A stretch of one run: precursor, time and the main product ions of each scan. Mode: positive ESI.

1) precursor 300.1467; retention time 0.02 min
# mz,relative abundance
282.2564,100
283.2969,83
268.2855,58
194.1363,21
139.0824,18
212.2024,15
253.2198,12
269.1056,9
254.1265,9
244.1255,5
123.0038,4
80.9055,4
257.2580,4

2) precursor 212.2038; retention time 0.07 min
# mz,relative abundance
153.1927,100
178.2044,90
195.1663,84
194.1711,52
150.1874,51
126.1648,23
156.0752,13
179.1029,10
108.1058,8
113.1066,7
148.0994,5
140.1531,4

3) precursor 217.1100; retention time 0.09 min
# mz,relative abundance
173.1401,100
199.1090,62
155.1258,54
128.1468,13
130.1629,10
127.1224,6

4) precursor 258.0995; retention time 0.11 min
# mz,relative abundance
258.0974,100
227.1620,2
123.0808,2
177.9708,2
123.0733,2
105.1306,2
255.8696,2
243.1905,2

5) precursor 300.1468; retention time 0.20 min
# mz,relative abundance
282.3333,100
283.2928,74
268.2911,59
216.2416,29
197.0176,24
265.0653,20
290.8437,19
242.1600,17
243.1228,15
225.2285,12
246.7190,12
269.3192,9
264.2914,8
229.1666,8
137.1295,7
244.2634,7
254.1936,4
258.2673,4

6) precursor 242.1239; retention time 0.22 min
# mz,relative abundance
242.1221,100
207.1383,2
106.0657,1
92.9787,1
105.8839,1
124.1003,1

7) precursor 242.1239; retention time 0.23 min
# mz,relative abundance
224.2364,100
225.2174,83
182.1922,31
195.2422,22
200.2418,15
196.0949,6
160.1831,3

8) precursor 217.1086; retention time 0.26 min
# mz,relative abundance
173.0663,100
155.0817,71
199.1693,60
129.1638,21
156.2030,5

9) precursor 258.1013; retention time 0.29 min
# mz,relative abundance
258.0976,100
157.0780,2
119.0030,2
183.0515,2
154.8630,2
186.9758,2
119.1259,2
117.8403,2
125.9014,2

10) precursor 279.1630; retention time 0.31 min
# mz,relative abundance
205.0803,100
261.2589,46
149.1032,23
243.2831,17
197.0140,14
262.2908,6
95.1010,5
136.8992,4
163.1685,3
109.0253,3
219.1404,3

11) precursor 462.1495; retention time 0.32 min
# mz,relative abundance
445.1297,100
443.9530,19
390.3818,18
372.2301,7
253.0007,7
439.4842,5
381.1771,5
445.8712,4
237.2337,4
335.3592,3
442.7640,3
333.2899,2
410.2636,2

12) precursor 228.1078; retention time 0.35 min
# mz,relative abundance
228.1067,100
219.7560,3
193.8254,3
152.0459,3
97.8859,3
171.1049,3
139.1766,3
114.0469,3
104.9608,3
138.1642,3
151.0378,3
130.9126,2
96.9095,2

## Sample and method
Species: Homo sapiens
MS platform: LTQ Orbitrap Velos
Preparation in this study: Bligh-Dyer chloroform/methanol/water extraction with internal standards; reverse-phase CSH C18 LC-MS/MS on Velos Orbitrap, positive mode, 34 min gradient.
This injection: treatment: viral protein S plasmid; material: cells; strain: HEK293T; time: 48 h
Data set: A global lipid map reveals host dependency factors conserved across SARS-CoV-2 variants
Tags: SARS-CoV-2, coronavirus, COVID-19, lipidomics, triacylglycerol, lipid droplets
